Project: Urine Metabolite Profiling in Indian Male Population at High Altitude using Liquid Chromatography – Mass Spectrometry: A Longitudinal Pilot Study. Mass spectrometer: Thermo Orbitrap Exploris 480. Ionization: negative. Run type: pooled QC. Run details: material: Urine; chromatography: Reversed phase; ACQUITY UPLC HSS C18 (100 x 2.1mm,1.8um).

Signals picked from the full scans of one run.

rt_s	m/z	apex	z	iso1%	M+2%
376	545.1319	6.7e6	-	-	-
376	641.1525	5.1e6	-	-	-
376	645.1838	4.7e6	-	-	-
376	563.1786	3.3e6	-	-	-
376	117.0192	2.9e6	-	-	-
377	375.0201	1.6e7	1	18	16
377	347.1336	1.1e7	-	-	-
377	397.0019	1.1e7	-	-	-
377	420.0778	5.3e6	-	-	-
377	535.1476	5.2e6	-	-	-
377	605.1530	3.6e6	-	-	-
377	547.1838	3.2e6	-	-	-
377	605.1893	2.8e6	-	-	-
378	587.1787	1.9e7	1	24	-
378	287.1492	1.7e7	-	-	-
378	399.1647	9.4e6	-	-	-
378	187.0151	8.7e6	-	-	-
378	546.2109	6.1e6	-	-	-
378	218.9962	4.6e6	-	-	-
378	483.1857	4.5e6	-	-	-
378	802.1271	4.3e6	-	-	-
378	415.1232	2.5e6	-	-	-
378	636.2027	2.5e6	-	-	-
379	589.1945	1.2e7	1	22	-
379	206.0816	9.9e6	-	-	-
379	627.1732	8.7e6	-	-	-
379	335.1340	7.1e6	-	-	-
379	671.1995	5.8e6	-	-	-
379	615.1733	5.6e6	-	-	-
379	531.1527	5.5e6	-	-	-
379	397.1127	5.4e6	-	-	-
379	603.1373	5.3e6	-	-	-
379	535.1832	4.3e6	-	-	-
379	537.1632	4.2e6	-	-	-
379	335.1703	4.0e6	-	-	-
379	408.1320	3.9e6	-	-	-
379	355.1388	2.6e6	-	-	-
379	282.1338	2.5e6	-	-	-
379	648.1667	2.4e6	-	-	-
380	370.0954	2.0e7	-	-	-
380	219.1231	1.5e7	-	-	-
380	227.1282	1.4e7	-	-	-
380	264.0869	1.4e7	-	-	-
380	452.1006	1.0e7	-	-	-
380	217.9759	8.8e6	-	-	-
380	585.1267	6.6e6	-	-	-
380	609.1844	6.4e6	-	-	-
380	256.1182	5.6e6	-	-	-
380	544.1114	4.3e6	-	-	-
380	651.1944	3.8e6	-	-	-
380	523.1473	3.8e6	-	-	-
380	561.1630	2.7e6	-	-	-
380	171.1021	2.7e6	-	-	-
380	418.1528	2.6e6	-	-	-
380	463.1807	2.5e6	-	-	-
381	589.1579	8.2e6	1	30	-
381	617.1892	8.0e6	-	-	-
381	591.2099	6.3e6	1	27	-
381	593.1897	5.9e6	1	45	-
381	283.1179	5.8e6	-	-	-
381	199.8043	4.2e6	-	-	-
381	567.2084	3.9e6	-	-	-
381	719.2752	3.8e6	-	-	-
381	718.2186	3.7e6	-	-	-
381	186.9951	3.1e6	-	-	-
381	187.0187	2.9e6	-	-	-
381	379.1961	2.7e6	-	-	-
381	377.1805	2.5e6	-	-	-
382	631.1683	1.7e7	1	30	-
382	571.1474	1.0e7	1	30	-
382	261.1335	9.9e6	-	-	-
382	403.1960	8.0e6	-	-	-
382	647.1635	7.6e6	-	-	-
382	555.2364	7.5e6	-	-	-
382	209.0813	6.8e6	-	-	-
382	367.2226	6.6e6	-	-	-
382	195.8102	6.3e6	-	-	-
382	695.2024	5.9e6	-	-	-
382	721.2903	3.4e6	-	-	-
382	187.0212	2.6e6	-	-	-
382	353.0866	2.5e6	-	-	-
383	175.0970	1.4e7	-	-	-
383	455.1471	8.3e6	1	25	-
383	430.1163	7.5e6	1	25	-
383	635.2005	6.9e6	-	-	-
383	197.8072	6.6e6	-	-	-
383	619.2050	6.4e6	-	-	-
383	259.0273	6.1e6	-	-	-
383	548.2158	4.8e6	-	-	-
383	148.0764	4.2e6	-	-	-
383	581.1894	4.0e6	1	35	-
383	385.1127	3.8e6	-	-	-
383	601.1575	3.8e6	-	-	-
383	723.1943	3.5e6	-	-	-
383	657.2316	3.3e6	-	-	-
383	242.9961	3.3e6	-	-	-
383	575.1788	3.3e6	-	-	-
383	151.0397	2.7e6	-	-	-
384	229.1074	1.0e7	-	-	-
384	653.2103	9.5e6	1	27	-
384	557.2588	7.3e6	1	40	-
384	421.1703	6.9e6	-	-	-
384	646.1986	5.4e6	-	-	-
384	449.0501	4.2e6	-	-	-
384	353.1229	2.9e6	-	-	-
384	661.2152	2.6e6	-	-	-
384	577.1942	2.6e6	-	-	-
385	582.1713	8.3e6	-	-	-
385	615.2097	8.2e6	1	41	-
385	226.3878	7.2e6	-	-	-
385	203.1282	6.4e6	-	-	-
385	164.0348	6.1e6	-	-	-
385	623.1997	4.5e6	-	-	-
385	770.1846	3.8e6	1	49	-
385	618.2041	3.3e6	-	-	-
385	469.2176	3.2e6	-	-	-
385	617.1529	2.7e6	-	-	-
385	428.1992	2.7e6	-	-	-
386	245.0117	2.0e7	1	10	-
386	561.1266	1.4e7	-	-	-
386	459.1494	1.3e7	-	-	-
386	465.1962	1.1e7	1	26	-
386	631.2046	1.0e7	-	-	-
386	435.1858	6.0e6	-	-	-
386	232.0278	4.9e6	-	-	-
386	573.1633	4.6e6	1	32	-
386	393.1753	4.2e6	-	-	-
386	370.0591	3.9e6	-	-	-
386	625.2156	3.7e6	-	-	-
386	607.2048	3.4e6	-	-	-
386	823.3578	3.0e6	-	-	-
386	181.0866	2.9e6	-	-	-
386	621.1838	2.7e6	-	-	-
387	217.0169	1.6e7	-	-	-
387	343.1387	9.4e6	1	20	-
387	259.1179	8.6e6	-	-	-
387	633.1844	7.4e6	1	31	-
387	355.1023	6.6e6	-	-	-
387	328.0851	6.3e6	-	-	-
387	281.1386	5.7e6	-	-	-
387	533.1682	5.4e6	-	-	-
387	443.1548	5.4e6	-	-	-
387	372.1473	5.2e6	-	-	-
387	557.1319	4.5e6	-	-	-
387	543.1163	4.4e6	-	-	-
387	293.0150	3.9e6	-	-	-
387	257.1022	3.8e6	-	-	-
387	565.1593	3.5e6	-	-	-
387	246.0515	3.4e6	-	-	-
387	607.1223	3.4e6	-	-	-
387	433.1702	2.9e6	-	-	-
388	591.1737	2.0e7	1	27	-
388	445.1702	1.4e7	1	29	-
388	255.1230	1.4e7	-	-	-
388	273.1336	9.6e6	-	-	-
388	427.1596	8.6e6	-	-	-
388	551.1790	6.0e6	1	40	-
388	383.0971	4.8e6	-	-	-
388	139.0762	4.4e6	-	-	-
388	308.1164	4.0e6	-	-	-
388	548.1249	3.9e6	-	-	-
388	183.0657	3.8e6	-	-	-
388	643.1685	3.7e6	-	-	-
388	815.2954	3.5e6	-	-	-
388	419.1083	3.5e6	-	-	-
388	357.1544	3.4e6	-	-	-
388	298.0019	3.4e6	-	-	-
388	311.0763	3.0e6	-	-	-
388	360.1110	3.0e6	-	-	-
388	258.9910	2.9e6	-	-	-
388	491.2120	2.7e6	-	-	-
388	521.1681	2.6e6	-	-	-
388	545.1682	2.5e6	-	-	-
389	236.0921	1.6e7	-	-	-
389	349.1492	1.2e7	1	21	13
389	248.0920	1.1e7	-	-	-
389	401.1803	9.2e6	1	18	21
389	457.1705	8.9e6	1	28	-
389	304.1215	7.6e6	-	-	-
389	262.1110	7.5e6	-	-	-
389	372.1110	4.5e6	-	-	-
389	273.0066	4.1e6	-	-	-
389	529.1369	3.8e6	-	-	-
389	737.1786	2.6e6	-	-	-
389	561.1993	2.5e6	-	-	-
389	660.2497	2.5e6	-	-	-
390	345.1180	1.9e7	-	-	-
390	627.1735	1.7e7	1	32	26
390	472.2360	9.4e6	-	-	-
390	405.1213	6.9e6	-	-	-
390	381.1178	5.6e6	-	-	-
390	346.1317	5.3e6	-	-	-
390	342.1547	4.9e6	-	-	-
390	259.0637	4.4e6	-	-	-
390	318.1008	3.0e6	-	-	-
390	401.1077	2.5e6	-	-	-
391	347.1700	1.5e7	1	22	-
391	287.1492	1.4e7	-	-	-
391	491.1920	7.2e6	-	-	-
391	330.1008	6.2e6	-	-	-
